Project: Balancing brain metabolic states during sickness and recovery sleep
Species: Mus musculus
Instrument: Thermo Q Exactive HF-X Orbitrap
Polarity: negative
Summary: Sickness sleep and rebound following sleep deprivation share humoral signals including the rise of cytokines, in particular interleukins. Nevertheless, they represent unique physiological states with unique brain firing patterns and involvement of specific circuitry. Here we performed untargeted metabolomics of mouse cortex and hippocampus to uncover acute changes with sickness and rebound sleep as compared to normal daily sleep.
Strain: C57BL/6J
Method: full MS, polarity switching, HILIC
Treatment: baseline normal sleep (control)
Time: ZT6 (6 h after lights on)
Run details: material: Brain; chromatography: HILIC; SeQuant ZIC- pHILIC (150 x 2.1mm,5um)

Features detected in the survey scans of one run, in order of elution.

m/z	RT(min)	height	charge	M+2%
423.1850	4.64	1.2e6	1	-
84.0090	4.64	1.2e6	-	-
161.0625	4.64	8.5e5	-	-
171.0429	4.64	8.0e5	-	-
102.0559	4.64	6.6e5	-	-
271.1398	4.64	5.2e5	1	-
173.0398	4.64	3.0e5	-	-
139.0164	4.64	2.6e5	-	-
415.1009	4.64	2.6e5	-	-
195.0329	4.64	1.7e5	-	-
170.0821	4.64	1.6e5	-	-
186.5182	4.64	1.6e5	-	-
133.0457	4.64	1.3e5	-	-
248.5816	4.64	1.3e5	-	-
237.1243	4.66	3.6e6	-	-
422.1886	4.66	5.8e5	1	33
181.0716	4.66	4.5e5	-	-
234.9914	4.66	2.8e5	-	-
160.0661	4.66	2.0e5	-	-
309.1743	4.66	1.9e5	-	-
567.2444	4.66	1.5e5	-	-
71.0138	4.68	6.1e5	-	-
134.0491	4.69	3.2e6	1	2
128.0352	4.69	1.4e6	1	-
166.9935	4.69	1.1e6	-	-
135.0784	4.69	9.2e5	-	-
135.0750	4.69	2.3e5	-	-
490.2134	4.69	2.1e5	-	-
526.1621	4.69	1.7e5	-	-
292.0621	4.69	1.6e5	-	-
167.0536	4.69	1.4e5	-	-
171.1389	4.71	1.8e6	-	-
135.0638	4.71	1.0e6	-	-
123.0215	4.71	1.0e6	-	-
253.1292	4.71	9.4e5	1	-
165.0407	4.71	5.4e5	-	-
275.1686	4.71	2.6e5	-	-
135.0584	4.71	1.9e5	-	-
342.1211	4.71	1.9e5	-	-
135.0375	4.71	1.9e5	-	-
124.9913	4.71	1.9e5	-	-
270.1226	4.71	1.7e5	-	-
323.1152	4.71	1.7e5	-	-
281.1297	4.71	1.4e5	-	-
239.0399	4.73	2.2e6	1	4
135.0794	4.73	6.9e5	-	-
135.0694	4.73	6.3e5	-	-
238.0435	4.73	5.6e5	1	25
382.1028	4.73	3.2e5	-	-
266.1511	4.73	1.9e5	-	-
177.0919	4.73	1.7e5	-	-
200.1736	4.75	1.5e5	-	-
163.0625	4.77	3.9e5	-	-
180.1457	4.79	2.8e5	-	-
283.2641	4.81	2.8e6	-	-
114.9361	4.81	2.2e5	-	-
138.0195	4.83	3.7e6	-	-
143.1076	4.83	3.5e6	-	-
129.0920	4.83	2.7e6	-	-
135.9449	4.83	1.1e6	-	-
135.0801	4.83	1.8e5	-	-
106.0409	4.86	3.5e6	-	-
107.0362	4.86	1.3e6	-	-
121.0518	4.86	6.2e5	-	-
163.0625	4.86	5.7e5	-	-
174.9565	4.86	1.9e5	-	-
149.0467	4.86	1.8e5	-	-
202.0733	4.86	1.6e5	-	-
189.0772	4.86	1.3e5	-	-
174.0987	4.88	7.7e5	-	-
95.9800	4.88	6.5e5	-	-
145.0518	4.88	3.9e5	-	-
131.0362	4.88	1.8e5	-	-
102.0559	4.90	5.9e5	-	-
157.0520	4.90	1.7e5	-	-
139.0164	4.90	1.5e5	-	-
84.0090	4.94	1.1e6	-	-
317.0170	4.94	3.4e5	-	-
255.2328	5.09	3.2e6	-	-
84.0090	5.09	1.2e6	1	-
94.9900	5.13	2.8e5	-	-
109.0406	5.15	3.0e6	1	-
132.0566	5.15	3.0e6	1	-
145.0518	5.15	2.3e6	-	-
121.0518	5.15	2.2e6	-	-
163.0624	5.15	1.9e6	-	-
148.0515	5.15	1.7e6	-	-
136.0515	5.15	1.5e6	-	-
134.0358	5.15	1.4e6	-	-
83.0250	5.15	1.4e6	-	-
82.0410	5.15	1.4e6	-	-
131.0362	5.15	1.1e6	-	-
171.0677	5.15	1.1e6	-	-
133.0518	5.15	1.1e6	-	-
91.0300	5.15	1.0e6	-	-
120.0566	5.15	1.0e6	-	-
124.0515	5.15	1.0e6	-	-
122.0358	5.15	1.0e6	-	-
150.0671	5.15	9.9e5	-	-
157.0519	5.15	9.7e5	-	-
175.0623	5.15	9.7e5	-	-
147.0675	5.15	9.6e5	-	-
177.0780	5.15	8.5e5	-	-
159.0676	5.15	8.4e5	-	-
162.0672	5.15	7.7e5	-	-
173.0831	5.15	7.6e5	-	-
108.0202	5.15	6.7e5	-	-
186.0783	5.15	6.4e5	-	-
134.0722	5.15	6.4e5	-	-
130.0409	5.15	6.1e5	-	-
149.0467	5.15	6.1e5	-	-
138.0671	5.15	6.0e5	-	-
189.0781	5.15	6.0e5	-	-
118.0409	5.15	5.8e5	-	-
110.0358	5.15	5.8e5	-	-
202.0733	5.15	5.5e5	-	-
81.0457	5.15	5.1e5	-	-
179.0573	5.15	5.0e5	-	-
225.0893	5.15	4.9e5	-	-
146.0722	5.15	4.9e5	-	-
200.0940	5.15	4.8e5	-	-
161.0469	5.15	4.8e5	-	-
95.0249	5.15	4.7e5	-	-
160.0627	5.15	4.6e5	-	-
105.0457	5.15	4.6e5	-	-
172.0628	5.15	4.5e5	-	-
198.0784	5.15	4.1e5	-	-
112.0407	5.15	4.1e5	-	-
125.0355	5.15	3.9e5	-	-
187.0625	5.15	3.9e5	-	-
144.0565	5.15	3.8e5	-	-
97.0406	5.15	3.6e5	-	-
68.0141	5.15	3.6e5	-	-
216.0889	5.15	3.5e5	-	-
166.0616	5.15	3.4e5	-	-
152.0464	5.15	3.4e5	-	-
190.0733	5.15	3.1e5	-	-
121.0405	5.15	3.1e5	-	-
140.0464	5.15	3.0e5	-	-
201.0778	5.15	3.0e5	-	-
164.0464	5.15	2.9e5	-	-
173.0463	5.15	2.9e5	-	-
184.0628	5.15	2.9e5	-	-
178.0620	5.15	2.8e5	-	-
214.0733	5.15	2.8e5	-	-
174.0787	5.15	2.8e5	-	-
108.0566	5.15	2.7e5	-	-
160.0515	5.15	2.6e5	-	-
191.0937	5.15	2.6e5	-	-
164.0828	5.15	2.5e5	-	-
151.0623	5.15	2.5e5	-	-
176.0827	5.15	2.5e5	-	-
135.0563	5.15	2.5e5	-	-
213.0893	5.15	2.5e5	-	-
205.0729	5.15	2.4e5	-	-
228.0889	5.15	2.4e5	-	-
113.0355	5.15	2.4e5	-	-
174.0671	5.15	2.3e5	-	-
203.0937	5.15	2.3e5	-	-
193.0729	5.15	2.2e5	-	-
127.0512	5.15	2.2e5	-	-
148.0627	5.15	2.2e5	-	-
133.0406	5.15	2.2e5	-	-
146.0358	5.15	2.1e5	-	-
161.0831	5.15	2.1e5	-	-
139.0511	5.15	2.1e5	-	-
138.0307	5.15	2.1e5	-	-
150.0307	5.15	2.1e5	-	-
151.0511	5.15	2.0e5	-	-
191.0573	5.15	2.0e5	-	-
141.0668	5.15	1.9e5	-	-
188.0576	5.15	1.9e5	-	-
212.0941	5.15	1.8e5	-	-
104.0253	5.15	1.8e5	-	-
162.0784	5.15	1.8e5	-	-
84.0203	5.15	1.8e5	-	-
230.1046	5.15	1.7e5	-	-
123.0675	5.15	1.7e5	-	-
90.0097	5.15	1.7e5	-	-
93.0093	5.15	1.7e5	-	-
123.0199	5.15	1.6e5	-	-
158.0722	5.15	1.4e5	-	-
165.0781	5.15	1.4e5	-	-
239.1049	5.15	1.4e5	-	-
116.0253	5.15	1.4e5	-	-
120.0201	5.15	1.3e5	-	-
98.0359	5.15	1.3e5	-	-
183.0675	5.15	1.3e5	-	-
174.1032	5.17	1.7e5	-	-
173.0833	5.19	1.7e5	-	-
173.1016	5.19	1.6e5	-	-
85.0294	5.21	8.9e5	-	-
156.0751	5.22	4.9e5	-	-
173.0954	5.24	1.4e6	-	-
348.0639	5.24	1.6e5	-	-
139.0164	5.24	1.3e5	-	-
143.1076	5.26	3.4e6	-	-
167.0536	5.26	1.3e5	-	-
85.0294	5.28	9.6e5	-	-
94.9901	5.28	2.9e5	-	-
